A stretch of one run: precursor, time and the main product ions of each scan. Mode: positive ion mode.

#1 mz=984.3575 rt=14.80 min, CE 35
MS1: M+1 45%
[966.210] 73; [948.289] 8; [822.169] 53; [804.281] 35; [768.466] 5; [660.378] 8; [628.143] 5; [500.814] 7;
[466.293] 10; [339.021] 52; [322.161] 100; [320.891] 15; [304.056] 36; [286.211] 26

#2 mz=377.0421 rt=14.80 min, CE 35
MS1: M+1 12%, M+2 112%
[308.987] 100; [307.987] 31

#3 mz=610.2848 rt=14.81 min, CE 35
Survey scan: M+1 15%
[578.185] 37; [449.220] 92; [448.207] 52; [437.215] 11; [436.124] 7; [398.244] 100; [397.245] 40; [369.274] 10;
[366.268] 11; [365.148] 6; [237.276] 4; [236.178] 7; [196.188] 5; [195.180] 12

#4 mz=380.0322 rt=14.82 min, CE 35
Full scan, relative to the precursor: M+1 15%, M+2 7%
[311.957] 100

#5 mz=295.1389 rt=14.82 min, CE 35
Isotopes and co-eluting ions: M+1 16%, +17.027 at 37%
[277.079] 22; [250.181] 35; [249.044] 100; [237.059] 5; [212.918] 6; [163.112] 5

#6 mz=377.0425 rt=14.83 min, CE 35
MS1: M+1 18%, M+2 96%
[308.976] 100; [307.982] 33

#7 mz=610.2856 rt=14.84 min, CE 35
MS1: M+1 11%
[578.245] 35; [449.186] 95; [448.188] 51; [437.207] 11; [436.257] 9; [398.223] 100; [397.198] 50; [369.324] 12;
[368.394] 7; [366.173] 14; [365.128] 6; [236.100] 7; [196.124] 7; [195.068] 15

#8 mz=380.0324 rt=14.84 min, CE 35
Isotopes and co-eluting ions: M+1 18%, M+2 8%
[311.933] 100

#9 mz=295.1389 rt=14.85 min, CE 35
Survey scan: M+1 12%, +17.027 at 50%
[278.199] 34; [277.143] 34; [267.101] 6; [259.268] 10; [258.296] 6; [250.074] 74; [249.048] 100; [199.156] 5;
[167.167] 7

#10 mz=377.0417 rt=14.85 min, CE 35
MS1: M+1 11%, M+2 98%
[308.979] 100; [308.023] 27

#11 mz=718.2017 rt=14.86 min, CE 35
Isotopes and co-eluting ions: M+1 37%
[596.911] 7; [555.825] 55; [434.979] 74; [417.031] 6; [284.170] 8; [273.092] 100

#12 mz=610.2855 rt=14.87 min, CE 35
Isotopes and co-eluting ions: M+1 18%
[578.229] 35; [449.226] 100; [448.220] 50; [437.222] 14; [436.163] 6; [398.282] 91; [397.316] 55; [369.258] 8;
[368.291] 4; [366.205] 12; [365.221] 6; [236.098] 8; [196.150] 6; [195.140] 14

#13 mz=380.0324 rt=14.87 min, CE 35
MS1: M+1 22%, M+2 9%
[311.942] 100

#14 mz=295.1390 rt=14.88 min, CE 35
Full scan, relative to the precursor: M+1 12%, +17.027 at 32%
[285.815] 8; [278.299] 9; [277.210] 16; [250.174] 30; [249.084] 100

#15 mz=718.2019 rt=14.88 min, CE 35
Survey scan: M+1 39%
[596.944] 10; [555.933] 54; [434.937] 69; [417.134] 7; [284.125] 6; [273.079] 100

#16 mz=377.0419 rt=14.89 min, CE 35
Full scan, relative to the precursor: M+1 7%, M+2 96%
[331.242] 4; [309.019] 100; [308.043] 33

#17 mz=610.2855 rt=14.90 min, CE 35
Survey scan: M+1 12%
[578.185] 42; [449.222] 98; [448.218] 45; [437.135] 12; [436.201] 8; [398.215] 100; [397.190] 46; [369.282] 10;
[368.222] 6; [366.303] 15; [365.217] 7; [236.150] 6; [196.097] 6; [195.007] 16

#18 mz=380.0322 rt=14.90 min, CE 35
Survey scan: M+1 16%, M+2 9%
[311.916] 100

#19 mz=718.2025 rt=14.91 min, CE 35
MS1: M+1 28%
[597.048] 8; [555.964] 51; [434.914] 70; [417.087] 8; [284.096] 4; [273.058] 100

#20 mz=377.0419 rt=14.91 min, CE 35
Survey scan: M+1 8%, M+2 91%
[331.155] 4; [308.964] 100; [308.042] 38

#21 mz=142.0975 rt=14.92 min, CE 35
[133.108] 5; [114.062] 19; [98.064] 100; [97.054] 5; [60.070] 11

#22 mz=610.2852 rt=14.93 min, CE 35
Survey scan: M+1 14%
[578.347] 35; [449.292] 100; [448.138] 43; [437.240] 11; [436.155] 9; [398.295] 98; [397.153] 47; [369.249] 11;
[368.215] 5; [366.207] 14; [365.266] 6; [236.163] 8; [196.058] 8; [195.073] 14

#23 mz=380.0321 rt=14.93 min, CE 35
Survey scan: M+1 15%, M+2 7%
[311.905] 100

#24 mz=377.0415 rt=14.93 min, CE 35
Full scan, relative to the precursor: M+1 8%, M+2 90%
[308.996] 100; [308.012] 30

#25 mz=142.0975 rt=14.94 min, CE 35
[124.018] 82; [114.095] 22; [107.133] 7; [100.992] 6; [100.134] 6; [97.958] 100; [60.020] 15

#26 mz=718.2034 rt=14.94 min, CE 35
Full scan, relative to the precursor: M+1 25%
[596.987] 13; [555.997] 63; [435.023] 80; [434.380] 4; [417.123] 11; [339.103] 5; [315.047] 7; [284.014] 7;
[273.056] 100

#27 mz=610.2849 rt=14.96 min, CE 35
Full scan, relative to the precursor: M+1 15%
[578.191] 33; [449.230] 100; [448.272] 49; [437.145] 13; [436.221] 6; [398.256] 92; [397.240] 44; [369.208] 11;
[368.188] 7; [366.231] 9; [365.356] 6; [236.208] 5; [196.013] 5; [195.038] 12

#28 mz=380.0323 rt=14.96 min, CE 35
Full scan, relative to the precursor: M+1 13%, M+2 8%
[311.977] 100

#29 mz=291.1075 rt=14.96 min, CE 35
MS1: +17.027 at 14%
[273.209] 4; [129.084] 100

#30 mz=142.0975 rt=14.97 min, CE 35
[133.148] 6; [125.151] 21; [124.107] 74; [114.041] 15; [100.128] 12; [97.965] 100; [69.087] 4

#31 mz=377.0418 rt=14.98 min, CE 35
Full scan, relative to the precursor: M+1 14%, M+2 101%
[309.062] 100; [307.993] 33

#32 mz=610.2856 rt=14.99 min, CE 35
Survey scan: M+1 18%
[578.204] 33; [449.239] 93; [448.231] 39; [437.174] 11; [436.185] 6; [398.229] 100; [397.217] 42; [369.130] 11;
[368.124] 4; [366.209] 15; [365.275] 7; [236.239] 7; [196.089] 5; [195.093] 13

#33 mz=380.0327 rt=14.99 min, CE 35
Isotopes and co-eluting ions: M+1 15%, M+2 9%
[311.972] 100

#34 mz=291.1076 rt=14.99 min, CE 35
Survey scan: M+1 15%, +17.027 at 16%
[129.122] 100

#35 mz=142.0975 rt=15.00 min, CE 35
[125.068] 25; [124.049] 59; [114.099] 20; [98.037] 100

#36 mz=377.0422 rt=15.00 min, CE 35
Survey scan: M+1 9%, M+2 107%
[308.967] 100; [307.991] 28

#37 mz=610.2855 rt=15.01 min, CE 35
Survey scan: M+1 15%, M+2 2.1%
[578.145] 38; [449.194] 100; [448.185] 52; [437.221] 13; [436.100] 8; [398.292] 96; [397.245] 52; [369.306] 11;
[368.253] 7; [366.268] 13; [365.151] 7; [236.134] 7; [196.071] 6; [195.026] 15

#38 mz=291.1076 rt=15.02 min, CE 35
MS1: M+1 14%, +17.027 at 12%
[129.071] 100

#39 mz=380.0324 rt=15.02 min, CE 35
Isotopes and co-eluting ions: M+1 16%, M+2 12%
[311.902] 100

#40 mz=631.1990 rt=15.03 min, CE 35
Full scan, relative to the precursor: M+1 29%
[468.996] 100; [307.179] 32

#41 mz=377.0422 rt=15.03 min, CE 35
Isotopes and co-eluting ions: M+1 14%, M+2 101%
[308.956] 100; [307.968] 30

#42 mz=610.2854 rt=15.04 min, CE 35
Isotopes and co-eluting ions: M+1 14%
[578.371] 32; [449.163] 93; [448.165] 47; [437.163] 13; [436.216] 5; [398.211] 100; [397.224] 41; [369.274] 11;
[368.209] 5; [366.260] 13; [365.200] 6; [236.173] 5; [196.137] 6; [195.046] 12

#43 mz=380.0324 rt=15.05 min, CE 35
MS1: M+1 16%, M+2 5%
[311.984] 100

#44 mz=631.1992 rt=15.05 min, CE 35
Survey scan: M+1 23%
[469.074] 100; [307.191] 30

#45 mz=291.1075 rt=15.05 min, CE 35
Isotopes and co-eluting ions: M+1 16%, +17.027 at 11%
[129.066] 100

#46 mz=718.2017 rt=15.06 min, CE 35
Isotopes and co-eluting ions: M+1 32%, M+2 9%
[596.941] 7; [555.904] 53; [434.955] 63; [417.133] 7; [284.199] 6; [273.166] 100

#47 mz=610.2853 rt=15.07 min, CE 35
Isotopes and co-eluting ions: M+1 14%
[578.272] 35; [449.201] 96; [448.217] 49; [437.149] 12; [436.150] 6; [398.225] 100; [397.212] 46; [369.290] 10;
[368.184] 8; [366.307] 14; [365.197] 5; [236.224] 7; [196.215] 7; [195.049] 13

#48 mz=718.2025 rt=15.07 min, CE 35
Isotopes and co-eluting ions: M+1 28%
[596.928] 6; [555.900] 53; [434.985] 60; [417.112] 7; [315.042] 5; [284.077] 7; [273.121] 100

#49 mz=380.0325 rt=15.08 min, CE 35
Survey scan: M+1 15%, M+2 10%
[311.972] 100

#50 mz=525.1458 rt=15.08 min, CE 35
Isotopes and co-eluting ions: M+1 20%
[363.053] 100; [356.927] 6; [327.077] 20; [230.925] 12; [213.021] 12

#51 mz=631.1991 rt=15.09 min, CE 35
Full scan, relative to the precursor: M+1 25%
[469.042] 100; [307.187] 33

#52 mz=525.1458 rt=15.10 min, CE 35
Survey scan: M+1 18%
[374.872] 4; [363.014] 100; [356.783] 5; [327.028] 15; [230.921] 12; [212.998] 13

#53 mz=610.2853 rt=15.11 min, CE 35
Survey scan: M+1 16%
[578.249] 40; [449.222] 100; [448.249] 43; [437.206] 11; [436.294] 7; [398.373] 94; [397.343] 48; [369.252] 9;
[368.175] 4; [366.240] 12; [365.242] 6; [236.178] 5; [196.097] 6; [195.122] 14

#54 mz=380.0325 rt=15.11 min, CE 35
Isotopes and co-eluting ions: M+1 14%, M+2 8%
[311.931] 100

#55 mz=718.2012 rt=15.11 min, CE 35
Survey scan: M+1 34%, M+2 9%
[596.843] 5; [555.938] 43; [434.942] 52; [417.042] 7; [315.072] 5; [284.209] 8; [273.078] 100

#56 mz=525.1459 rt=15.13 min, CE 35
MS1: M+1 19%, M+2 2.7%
[363.042] 100; [357.052] 4; [327.059] 18; [231.014] 11; [212.978] 11

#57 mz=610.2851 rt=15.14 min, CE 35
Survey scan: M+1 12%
[578.311] 33; [449.214] 94; [448.216] 44; [437.186] 13; [436.216] 6; [398.291] 100; [397.287] 47; [369.245] 7;
[368.211] 6; [366.218] 12; [365.214] 5; [236.110] 5; [196.138] 7; [195.140] 12

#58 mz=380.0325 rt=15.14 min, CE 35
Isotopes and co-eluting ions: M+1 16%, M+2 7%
[311.903] 100

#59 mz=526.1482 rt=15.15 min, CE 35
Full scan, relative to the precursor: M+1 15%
[517.089] 6; [508.290] 7; [364.002] 100; [363.030] 49; [357.328] 5; [345.991] 5; [328.114] 16; [327.124] 10;
[286.318] 5; [232.100] 6; [230.930] 6; [213.168] 11

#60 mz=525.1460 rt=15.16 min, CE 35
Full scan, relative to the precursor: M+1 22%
[363.031] 100; [344.928] 5; [327.077] 19; [230.901] 12; [212.946] 14

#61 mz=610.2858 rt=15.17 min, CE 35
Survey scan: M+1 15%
[578.355] 32; [449.184] 100; [448.130] 49; [437.187] 10; [436.267] 7; [398.242] 94; [397.221] 49; [369.240] 10;
[368.266] 6; [366.207] 12; [365.229] 7; [236.192] 7; [196.073] 7; [195.093] 13

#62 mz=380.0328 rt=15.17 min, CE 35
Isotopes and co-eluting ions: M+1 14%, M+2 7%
[311.946] 100

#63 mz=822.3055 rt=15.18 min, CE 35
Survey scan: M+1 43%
[804.164] 30; [663.145] 11; [660.070] 6; [500.847] 8; [498.054] 100; [480.140] 20; [462.163] 9; [444.088] 11;
[339.067] 38; [321.023] 25; [303.070] 5

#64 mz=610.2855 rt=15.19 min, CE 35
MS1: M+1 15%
[578.302] 31; [449.174] 100; [448.184] 46; [437.169] 12; [436.189] 6; [398.269] 98; [397.232] 45; [369.244] 12;
[368.210] 7; [366.213] 14; [365.252] 5; [236.155] 10; [195.052] 15

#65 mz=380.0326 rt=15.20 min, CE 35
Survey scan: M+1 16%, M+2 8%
[311.919] 100

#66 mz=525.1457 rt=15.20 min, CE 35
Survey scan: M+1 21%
[507.196] 5; [506.451] 5; [374.733] 6; [362.995] 100; [356.995] 9; [327.068] 14; [270.908] 4; [231.003] 10;
[212.992] 16

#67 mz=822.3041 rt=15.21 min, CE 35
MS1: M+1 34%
[804.172] 34; [663.002] 10; [660.220] 15; [501.004] 6; [498.024] 100; [480.153] 27; [462.064] 9; [444.206] 10;
[339.008] 44; [322.182] 4; [321.061] 24; [302.927] 5

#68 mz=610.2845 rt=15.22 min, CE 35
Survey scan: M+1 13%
[592.169] 5; [578.249] 34; [449.283] 97; [448.189] 46; [437.184] 12; [436.161] 7; [398.217] 100; [397.216] 44;
[369.221] 13; [368.181] 7; [366.197] 13; [365.249] 6; [236.285] 8; [195.115] 13

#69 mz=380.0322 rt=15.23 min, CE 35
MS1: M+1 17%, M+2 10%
[311.888] 100

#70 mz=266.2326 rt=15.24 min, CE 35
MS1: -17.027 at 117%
[258.274] 10; [249.122] 44; [248.178] 100; [237.971] 52; [222.207] 10; [202.042] 29; [195.097] 6; [166.071] 5;
[145.161] 27; [119.068] 4

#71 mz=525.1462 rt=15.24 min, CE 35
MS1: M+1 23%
[507.571] 14; [506.705] 10; [497.160] 8; [479.137] 9; [435.740] 5; [409.230] 5; [367.158] 5; [362.931] 100;
[333.125] 6; [326.872] 9; [309.208] 6; [308.291] 11; [231.078] 17; [213.126] 6

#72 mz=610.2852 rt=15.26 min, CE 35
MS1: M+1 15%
[578.369] 31; [449.209] 100; [448.206] 40; [437.173] 12; [436.154] 6; [398.268] 96; [397.219] 42; [369.210] 9;
[368.258] 6; [366.298] 11; [365.237] 8; [236.208] 7; [196.116] 7; [195.120] 15

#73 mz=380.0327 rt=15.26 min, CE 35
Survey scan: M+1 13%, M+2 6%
[311.964] 100

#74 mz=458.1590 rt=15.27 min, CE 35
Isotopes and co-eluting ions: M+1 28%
[329.013] 9; [308.118] 100; [179.098] 8

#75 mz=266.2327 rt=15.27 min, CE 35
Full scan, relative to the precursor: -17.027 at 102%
[257.743] 85; [248.910] 27; [248.120] 64; [243.045] 5; [238.012] 100; [222.907] 5; [222.107] 8; [220.021] 5;
[202.031] 45; [195.173] 15; [167.020] 5; [166.126] 13; [161.059] 5; [119.043] 8

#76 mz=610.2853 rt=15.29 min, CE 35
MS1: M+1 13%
[578.244] 31; [449.255] 100; [448.242] 44; [437.278] 14; [436.142] 7; [398.230] 91; [397.250] 46; [369.156] 12;
[368.172] 6; [366.222] 12; [365.253] 6; [236.237] 5; [196.226] 5; [195.111] 13

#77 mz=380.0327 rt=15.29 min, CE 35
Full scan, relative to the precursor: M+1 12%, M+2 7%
[311.935] 100

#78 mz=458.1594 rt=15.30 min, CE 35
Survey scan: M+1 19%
[329.016] 8; [308.058] 100; [179.034] 7

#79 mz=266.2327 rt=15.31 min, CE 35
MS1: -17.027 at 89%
[249.179] 12; [248.221] 26; [238.989] 5; [238.068] 100; [225.188] 4; [222.214] 15; [220.155] 9; [202.106] 46;
[195.178] 10; [184.178] 8; [174.134] 7; [166.163] 13; [123.096] 4; [119.131] 6

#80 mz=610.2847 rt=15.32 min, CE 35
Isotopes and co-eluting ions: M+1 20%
[592.193] 5; [578.272] 40; [449.339] 94; [448.232] 46; [437.229] 15; [436.237] 8; [398.253] 100; [397.237] 44;
[369.279] 8; [368.075] 5; [366.218] 13; [365.171] 9; [236.125] 8; [195.110] 13

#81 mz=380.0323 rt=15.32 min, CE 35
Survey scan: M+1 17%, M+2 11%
[311.919] 100

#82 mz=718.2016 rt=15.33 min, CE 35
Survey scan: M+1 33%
[596.883] 6; [555.889] 45; [435.061] 13; [417.139] 5; [273.072] 100

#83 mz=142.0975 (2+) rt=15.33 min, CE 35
[133.098] 8; [130.517] 26; [125.189] 13; [124.149] 63; [121.539] 100; [119.215] 10; [114.037] 25; [100.172] 6;
[98.053] 82; [96.179] 6; [60.044] 5

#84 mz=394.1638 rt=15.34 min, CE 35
[319.161] 9; [265.127] 100; [248.004] 45; [162.053] 11

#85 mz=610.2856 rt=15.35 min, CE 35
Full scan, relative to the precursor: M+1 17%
[578.262] 34; [449.260] 88; [448.214] 38; [437.162] 12; [436.185] 7; [398.306] 100; [397.230] 40; [369.277] 10;
[368.287] 5; [366.278] 14; [365.143] 4; [236.079] 4; [196.087] 4; [195.161] 11

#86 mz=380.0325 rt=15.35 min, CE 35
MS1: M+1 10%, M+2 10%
[311.938] 100

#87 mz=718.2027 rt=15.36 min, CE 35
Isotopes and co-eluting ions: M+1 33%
[596.923] 5; [555.881] 44; [435.079] 16; [417.128] 5; [273.141] 100

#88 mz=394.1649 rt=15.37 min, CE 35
[319.125] 8; [265.057] 100; [248.008] 43; [230.148] 4; [162.110] 9

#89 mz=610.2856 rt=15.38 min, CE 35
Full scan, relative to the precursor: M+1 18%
[578.267] 32; [449.196] 94; [448.226] 50; [437.264] 15; [436.278] 10; [398.201] 100; [397.192] 43; [369.297] 7;
[368.217] 6; [366.218] 11; [365.263] 8; [236.120] 7; [196.150] 6; [195.069] 15

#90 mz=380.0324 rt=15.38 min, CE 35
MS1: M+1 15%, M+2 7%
[311.955] 100

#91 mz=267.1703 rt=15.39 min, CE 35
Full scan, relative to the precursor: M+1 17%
[250.172] 100

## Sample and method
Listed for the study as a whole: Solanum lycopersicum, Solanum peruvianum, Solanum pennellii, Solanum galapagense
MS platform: LTQ-FT (Thermo Fisher Scientific)
Sample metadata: organism: Solanum lycopersicum; tissue: fruit; cultivar: Micro-Tom
Study: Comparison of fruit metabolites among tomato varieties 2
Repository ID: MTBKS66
